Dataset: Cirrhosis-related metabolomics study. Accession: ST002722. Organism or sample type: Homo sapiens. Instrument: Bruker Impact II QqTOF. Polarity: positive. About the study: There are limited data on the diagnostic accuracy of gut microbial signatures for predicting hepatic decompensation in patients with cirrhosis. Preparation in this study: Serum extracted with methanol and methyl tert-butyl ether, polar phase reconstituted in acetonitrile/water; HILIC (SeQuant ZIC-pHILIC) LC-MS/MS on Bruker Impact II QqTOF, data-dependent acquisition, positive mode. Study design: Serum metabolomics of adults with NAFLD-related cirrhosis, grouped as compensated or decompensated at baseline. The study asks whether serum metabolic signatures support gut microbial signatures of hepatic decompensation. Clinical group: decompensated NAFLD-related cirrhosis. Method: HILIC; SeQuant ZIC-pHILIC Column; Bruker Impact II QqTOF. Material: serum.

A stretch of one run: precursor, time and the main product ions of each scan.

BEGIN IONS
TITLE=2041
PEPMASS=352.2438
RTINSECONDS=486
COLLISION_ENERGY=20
118.0868 100
119.0898 5
235.1653 35
236.1685 4
END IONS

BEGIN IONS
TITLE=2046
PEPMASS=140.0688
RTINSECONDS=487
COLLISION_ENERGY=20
121.0401 100
140.0694 72
END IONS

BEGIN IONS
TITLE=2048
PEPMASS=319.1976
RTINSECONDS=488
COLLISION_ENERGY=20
118.0867 100
202.1194 77
END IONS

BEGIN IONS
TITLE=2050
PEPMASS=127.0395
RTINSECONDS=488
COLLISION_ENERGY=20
84.0810 100
END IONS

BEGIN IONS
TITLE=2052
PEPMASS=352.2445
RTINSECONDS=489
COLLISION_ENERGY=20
118.0867 100
119.0905 6
235.1651 35
236.1682 4
END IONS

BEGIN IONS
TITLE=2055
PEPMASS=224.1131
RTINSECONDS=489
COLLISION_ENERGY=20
84.0441 31
96.0446 41
98.0597 21
126.0559 33
138.0552 100
144.0665 55
168.0665 24
186.0765 23
206.1035 32
END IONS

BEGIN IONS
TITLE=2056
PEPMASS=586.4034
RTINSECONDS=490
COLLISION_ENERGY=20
118.0871 22
235.1645 100
236.1680 20
352.2446 48
469.3244 22
END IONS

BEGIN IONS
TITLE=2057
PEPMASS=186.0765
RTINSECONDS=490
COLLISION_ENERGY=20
84.0446 100
END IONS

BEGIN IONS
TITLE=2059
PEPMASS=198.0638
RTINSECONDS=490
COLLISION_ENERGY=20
69.0337 61
85.0285 100
97.0295 65
99.0443 59
127.0414 61
145.0513 51
163.0613 50
END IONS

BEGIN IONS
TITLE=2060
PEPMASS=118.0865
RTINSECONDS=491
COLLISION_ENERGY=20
118.0867 100
END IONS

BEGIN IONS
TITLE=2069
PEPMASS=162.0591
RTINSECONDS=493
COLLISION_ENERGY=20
73.0107 100
99.0265 19
145.0326 47
END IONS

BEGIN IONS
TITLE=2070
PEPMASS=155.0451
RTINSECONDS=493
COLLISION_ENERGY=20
155.0473 100
END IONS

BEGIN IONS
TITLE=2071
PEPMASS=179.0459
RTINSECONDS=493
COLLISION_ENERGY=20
118.0866 100
119.0895 97
END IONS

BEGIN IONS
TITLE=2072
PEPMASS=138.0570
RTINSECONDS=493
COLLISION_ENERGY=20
74.0966 100
81.0548 15
96.0784 90
114.0893 32
121.0408 11
END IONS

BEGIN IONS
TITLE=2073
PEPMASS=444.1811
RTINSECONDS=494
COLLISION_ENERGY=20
137.0601 70
233.1173 100
251.1270 92
END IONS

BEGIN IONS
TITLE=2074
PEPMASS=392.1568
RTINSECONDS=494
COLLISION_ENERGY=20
163.0759 89
181.0859 100
END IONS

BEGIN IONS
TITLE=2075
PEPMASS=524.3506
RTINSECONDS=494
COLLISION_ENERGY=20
104.1072 82
105.1108 9
184.0734 100
185.0775 10
522.3557 70
END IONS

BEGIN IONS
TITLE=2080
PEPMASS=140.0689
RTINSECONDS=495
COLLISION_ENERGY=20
121.0412 100
END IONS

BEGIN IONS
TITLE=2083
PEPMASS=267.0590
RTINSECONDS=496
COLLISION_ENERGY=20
120.0819 100
END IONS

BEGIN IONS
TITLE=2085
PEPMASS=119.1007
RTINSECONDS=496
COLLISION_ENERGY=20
118.0868 100
119.0903 5
END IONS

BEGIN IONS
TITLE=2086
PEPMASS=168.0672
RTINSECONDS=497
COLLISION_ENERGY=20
120.0812 100
END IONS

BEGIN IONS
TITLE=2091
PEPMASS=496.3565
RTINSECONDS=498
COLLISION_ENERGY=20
86.0972 4
104.1072 90
184.0739 100
185.0770 7
258.1098 5
313.2737 4
478.3314 12
END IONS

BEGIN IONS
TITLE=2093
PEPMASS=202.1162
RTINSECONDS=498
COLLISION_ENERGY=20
70.0654 86
71.0606 100
96.0452 29
138.0558 74
144.0658 38
202.1201 41
END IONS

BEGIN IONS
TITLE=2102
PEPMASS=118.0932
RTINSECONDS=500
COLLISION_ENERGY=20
72.0808 100
END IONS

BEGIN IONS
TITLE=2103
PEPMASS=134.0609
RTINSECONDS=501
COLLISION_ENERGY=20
134.0616 100
END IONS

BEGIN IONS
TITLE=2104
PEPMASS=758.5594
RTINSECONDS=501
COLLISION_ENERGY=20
184.0738 76
185.0782 5
758.5685 100
END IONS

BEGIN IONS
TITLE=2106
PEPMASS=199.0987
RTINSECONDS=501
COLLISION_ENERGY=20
69.0335 50
70.0652 46
71.0604 31
85.0285 100
97.0284 84
127.0394 87
145.0507 36
163.0603 32
END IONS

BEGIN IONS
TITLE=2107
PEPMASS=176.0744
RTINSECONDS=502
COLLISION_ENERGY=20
118.0862 100
END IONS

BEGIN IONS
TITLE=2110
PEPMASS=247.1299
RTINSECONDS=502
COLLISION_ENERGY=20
82.0291 35
120.0455 16
125.0354 100
148.0404 21
155.0462 56
163.0509 20
167.0457 27
179.0452 31
191.0443 40
209.0560 57
END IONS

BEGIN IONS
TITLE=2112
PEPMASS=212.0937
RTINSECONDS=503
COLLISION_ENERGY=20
212.0952 100
END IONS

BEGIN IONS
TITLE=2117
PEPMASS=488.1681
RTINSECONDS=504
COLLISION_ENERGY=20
180.0885 100
356.1174 32
488.1630 40
END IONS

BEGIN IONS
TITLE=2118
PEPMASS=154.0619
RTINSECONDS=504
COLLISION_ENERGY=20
107.0169 100
END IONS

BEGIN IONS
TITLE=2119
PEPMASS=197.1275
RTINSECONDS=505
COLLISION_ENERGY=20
69.0332 39
73.0281 29
85.0284 100
97.0285 77
99.0436 27
115.0392 30
127.0394 65
145.0491 45
163.0607 38
END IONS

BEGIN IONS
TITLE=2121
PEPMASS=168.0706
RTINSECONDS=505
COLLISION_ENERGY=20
120.0820 72
168.0677 100
END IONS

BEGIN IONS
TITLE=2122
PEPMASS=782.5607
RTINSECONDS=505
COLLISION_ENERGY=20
184.0735 100
782.5723 55
END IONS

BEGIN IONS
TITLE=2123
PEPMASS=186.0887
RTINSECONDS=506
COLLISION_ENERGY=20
82.0647 81
128.0710 100
186.0883 72
END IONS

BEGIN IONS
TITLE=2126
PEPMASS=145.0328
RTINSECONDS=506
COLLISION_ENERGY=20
73.0105 100
84.0815 19
86.0601 77
98.0969 27
END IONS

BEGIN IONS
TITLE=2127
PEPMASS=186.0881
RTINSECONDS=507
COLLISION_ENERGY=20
82.0652 68
87.0556 82
128.0705 84
186.0877 100
END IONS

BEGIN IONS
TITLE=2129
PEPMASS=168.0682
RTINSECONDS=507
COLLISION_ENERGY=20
120.0823 76
168.0695 100
END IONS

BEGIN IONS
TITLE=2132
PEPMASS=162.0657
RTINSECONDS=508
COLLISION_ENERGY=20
73.0106 100
74.0056 10
75.0061 4
86.9905 6
99.0261 6
145.0326 27
END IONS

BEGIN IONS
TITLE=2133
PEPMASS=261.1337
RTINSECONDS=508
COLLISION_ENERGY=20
84.0442 100
86.0955 88
132.1018 60
END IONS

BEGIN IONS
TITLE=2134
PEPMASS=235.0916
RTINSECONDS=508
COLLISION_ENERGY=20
155.0723 90
199.0965 100
END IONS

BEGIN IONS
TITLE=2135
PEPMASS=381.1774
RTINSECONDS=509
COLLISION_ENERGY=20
264.2682 100
END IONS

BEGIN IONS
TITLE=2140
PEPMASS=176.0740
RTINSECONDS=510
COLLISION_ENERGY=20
130.0691 100
END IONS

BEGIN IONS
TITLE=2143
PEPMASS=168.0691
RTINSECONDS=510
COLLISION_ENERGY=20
120.0808 73
168.0685 100
END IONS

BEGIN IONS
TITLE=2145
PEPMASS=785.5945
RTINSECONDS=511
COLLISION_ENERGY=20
184.0735 100
782.5579 21
782.5775 22
783.5782 29
785.5911 30
END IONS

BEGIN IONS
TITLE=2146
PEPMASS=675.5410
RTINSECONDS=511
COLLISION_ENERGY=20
184.0732 100
675.5410 33
END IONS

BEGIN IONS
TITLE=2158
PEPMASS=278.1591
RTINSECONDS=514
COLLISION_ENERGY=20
243.1226 100
END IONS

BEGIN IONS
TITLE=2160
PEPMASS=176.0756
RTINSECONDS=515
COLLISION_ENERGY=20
87.0264 100
130.0687 67
END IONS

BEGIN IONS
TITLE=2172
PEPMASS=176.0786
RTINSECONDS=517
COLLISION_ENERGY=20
87.0269 100
88.0392 96
END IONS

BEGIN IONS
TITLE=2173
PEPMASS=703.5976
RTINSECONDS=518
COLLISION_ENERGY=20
184.0736 100
185.0764 5
701.5604 8
END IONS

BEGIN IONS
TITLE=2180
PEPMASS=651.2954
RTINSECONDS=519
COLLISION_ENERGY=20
651.2996 100
END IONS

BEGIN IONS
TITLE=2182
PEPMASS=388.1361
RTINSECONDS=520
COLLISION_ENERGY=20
152.0713 100
153.0762 9
END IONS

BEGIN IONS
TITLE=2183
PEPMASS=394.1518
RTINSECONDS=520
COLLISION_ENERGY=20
218.1163 73
394.1507 100
END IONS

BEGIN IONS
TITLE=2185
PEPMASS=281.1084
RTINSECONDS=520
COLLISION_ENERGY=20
73.0283 12
120.0817 31
152.0575 100
END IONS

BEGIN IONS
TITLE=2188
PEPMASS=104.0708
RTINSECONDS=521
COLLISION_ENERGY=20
104.0710 100
END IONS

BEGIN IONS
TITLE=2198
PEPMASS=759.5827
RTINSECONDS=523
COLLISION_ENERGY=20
184.0740 100
185.0764 7
END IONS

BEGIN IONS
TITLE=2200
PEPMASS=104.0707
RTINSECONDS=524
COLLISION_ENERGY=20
104.0713 100
END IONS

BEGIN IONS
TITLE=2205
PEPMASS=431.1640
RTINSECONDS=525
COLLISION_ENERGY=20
104.0707 100
105.0740 3
END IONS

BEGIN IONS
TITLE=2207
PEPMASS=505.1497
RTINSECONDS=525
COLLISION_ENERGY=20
88.0392 47
178.0537 100
END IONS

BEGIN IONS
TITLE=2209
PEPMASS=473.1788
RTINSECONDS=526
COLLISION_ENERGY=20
104.0720 12
146.0811 100
148.0980 46
END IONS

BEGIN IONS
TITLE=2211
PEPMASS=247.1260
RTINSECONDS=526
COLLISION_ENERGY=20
86.0961 86
100.0769 35
104.0701 28
132.1027 32
146.0823 100
END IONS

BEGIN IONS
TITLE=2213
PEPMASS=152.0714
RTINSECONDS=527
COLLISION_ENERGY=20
69.0337 53
71.0126 18
110.0602 100
152.0715 68
END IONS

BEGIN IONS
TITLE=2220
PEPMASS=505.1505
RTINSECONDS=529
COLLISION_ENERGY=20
88.0392 47
178.0534 100
179.0564 8
180.0996 6
END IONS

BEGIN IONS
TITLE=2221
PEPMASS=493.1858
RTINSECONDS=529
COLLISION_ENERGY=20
104.1071 23
120.0812 28
121.0850 2
152.0710 10
166.0867 100
167.0901 6
184.0741 21
328.1006 2
478.3314 4
493.1847 3
END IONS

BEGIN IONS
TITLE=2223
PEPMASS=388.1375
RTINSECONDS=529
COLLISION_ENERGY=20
152.0709 100
153.0750 10
212.0961 10
328.1024 10
END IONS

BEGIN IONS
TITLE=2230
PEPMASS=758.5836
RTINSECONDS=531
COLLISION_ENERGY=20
184.0735 100
185.0750 7
756.5535 4
END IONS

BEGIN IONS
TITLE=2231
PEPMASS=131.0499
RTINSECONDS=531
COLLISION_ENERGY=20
103.0542 100
END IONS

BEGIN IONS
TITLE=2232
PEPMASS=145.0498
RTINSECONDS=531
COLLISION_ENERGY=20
82.0655 59
100.0758 100
END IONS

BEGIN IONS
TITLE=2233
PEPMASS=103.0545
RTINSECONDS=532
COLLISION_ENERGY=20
103.0546 100
END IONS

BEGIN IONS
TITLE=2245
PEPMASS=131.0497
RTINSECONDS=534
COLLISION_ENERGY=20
103.0539 100
END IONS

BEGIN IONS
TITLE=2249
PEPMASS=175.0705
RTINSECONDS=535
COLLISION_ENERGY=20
75.0314 27
88.0394 100
END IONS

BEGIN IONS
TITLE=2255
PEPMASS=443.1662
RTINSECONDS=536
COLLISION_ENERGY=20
70.0651 4
116.0711 100
117.0739 5
166.0861 3
END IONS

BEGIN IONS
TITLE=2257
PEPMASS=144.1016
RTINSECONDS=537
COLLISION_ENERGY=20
100.1118 100
END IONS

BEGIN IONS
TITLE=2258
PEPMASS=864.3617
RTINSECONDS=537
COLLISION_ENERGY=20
120.0799 13
166.0872 100
177.0863 11
698.7903 19
699.2922 15
781.3285 18
781.8293 15
END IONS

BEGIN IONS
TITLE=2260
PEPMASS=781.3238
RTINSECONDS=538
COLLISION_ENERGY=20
166.0873 17
184.0729 100
END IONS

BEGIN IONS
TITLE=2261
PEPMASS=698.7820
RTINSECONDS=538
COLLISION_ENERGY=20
184.0737 100
END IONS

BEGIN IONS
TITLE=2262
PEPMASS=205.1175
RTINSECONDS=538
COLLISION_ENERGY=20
120.0814 100
166.0868 20
END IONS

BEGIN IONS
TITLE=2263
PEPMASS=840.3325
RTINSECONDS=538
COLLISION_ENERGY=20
116.0711 100
117.0752 6
166.0860 9
222.0972 7
292.1017 9
384.1493 15
454.1583 9
END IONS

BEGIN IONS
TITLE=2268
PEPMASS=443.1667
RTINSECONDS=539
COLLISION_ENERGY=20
70.0651 4
116.0710 100
117.0745 5
END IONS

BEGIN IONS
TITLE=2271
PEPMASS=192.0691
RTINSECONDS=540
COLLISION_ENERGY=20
74.0232 100
151.0315 36
END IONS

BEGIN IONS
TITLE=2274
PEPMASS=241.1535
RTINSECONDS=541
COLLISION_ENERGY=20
241.1537 100
END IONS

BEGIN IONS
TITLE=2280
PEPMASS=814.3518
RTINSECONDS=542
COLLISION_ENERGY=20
70.0658 3
116.0711 100
117.0742 6
184.0737 4
231.1333 4
812.6191 2
END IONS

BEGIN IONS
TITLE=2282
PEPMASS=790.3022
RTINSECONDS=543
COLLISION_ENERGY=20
166.0867 63
184.0733 82
222.0983 50
292.1034 77
384.1495 83
454.1555 51
675.2451 30
787.6058 100
788.6060 62
790.3059 91
END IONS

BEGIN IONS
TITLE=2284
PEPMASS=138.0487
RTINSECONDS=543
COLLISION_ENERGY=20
138.0550 100
END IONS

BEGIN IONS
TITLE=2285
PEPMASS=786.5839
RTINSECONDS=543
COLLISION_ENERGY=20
166.0875 10
184.0739 100
185.0780 7
222.0987 7
292.1028 17
384.1479 15
454.1581 9
783.5690 13
784.5844 56
END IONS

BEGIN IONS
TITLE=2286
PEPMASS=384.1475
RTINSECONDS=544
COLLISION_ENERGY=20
116.0706 69
138.0549 100
204.0854 89
END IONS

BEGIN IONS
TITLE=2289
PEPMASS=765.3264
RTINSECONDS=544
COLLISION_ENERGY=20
116.0711 100
117.0742 7
184.0717 8
762.5835 7
END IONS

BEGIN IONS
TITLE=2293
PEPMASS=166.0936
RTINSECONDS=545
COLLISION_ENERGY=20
79.0542 3
91.0542 2
93.0702 4
103.0544 25
104.0579 2
107.0494 3
120.0813 100
121.0848 8
131.0502 2
END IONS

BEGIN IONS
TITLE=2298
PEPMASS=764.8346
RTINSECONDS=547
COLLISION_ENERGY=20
116.0713 100
117.0747 7
184.0737 8
761.5877 5
762.5921 7
END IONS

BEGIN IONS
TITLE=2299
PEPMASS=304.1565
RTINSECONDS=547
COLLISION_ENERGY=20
86.0967 100
116.0716 94
END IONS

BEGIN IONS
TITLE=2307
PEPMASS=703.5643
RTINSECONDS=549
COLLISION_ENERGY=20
120.0808 8
177.0872 12
184.0734 100
185.0779 5
324.1544 3
698.7866 20
699.2884 10
699.7892 3
701.5590 7
703.5734 47
END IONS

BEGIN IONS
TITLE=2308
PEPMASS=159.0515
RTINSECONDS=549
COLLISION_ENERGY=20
70.0652 100
END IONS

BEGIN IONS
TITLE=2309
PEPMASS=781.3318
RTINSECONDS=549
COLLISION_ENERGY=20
116.0716 13
120.0810 9
166.0861 17
184.0735 100
698.7878 10
699.2895 9
END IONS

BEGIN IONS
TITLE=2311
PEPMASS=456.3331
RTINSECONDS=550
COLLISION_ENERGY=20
85.0280 19
116.0704 44
456.3324 100
END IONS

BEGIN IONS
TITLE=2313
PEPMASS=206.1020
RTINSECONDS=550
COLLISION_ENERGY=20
84.0441 40
120.0812 100
END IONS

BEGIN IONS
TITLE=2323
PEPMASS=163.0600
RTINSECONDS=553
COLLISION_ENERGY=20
79.0542 4
91.0548 3
93.0704 4
103.0542 30
107.0492 3
120.0812 100
END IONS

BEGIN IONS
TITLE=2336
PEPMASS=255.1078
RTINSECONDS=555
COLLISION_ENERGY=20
120.0126 100
END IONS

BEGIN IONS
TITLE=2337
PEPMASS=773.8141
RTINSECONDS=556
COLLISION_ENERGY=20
130.0863 29
132.1026 42
150.0587 100
177.0869 26
184.0744 24
324.1589 13
698.7891 49
699.2947 28
699.7900 13
END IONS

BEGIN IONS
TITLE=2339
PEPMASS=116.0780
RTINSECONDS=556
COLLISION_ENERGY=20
70.0652 100
71.0684 5
END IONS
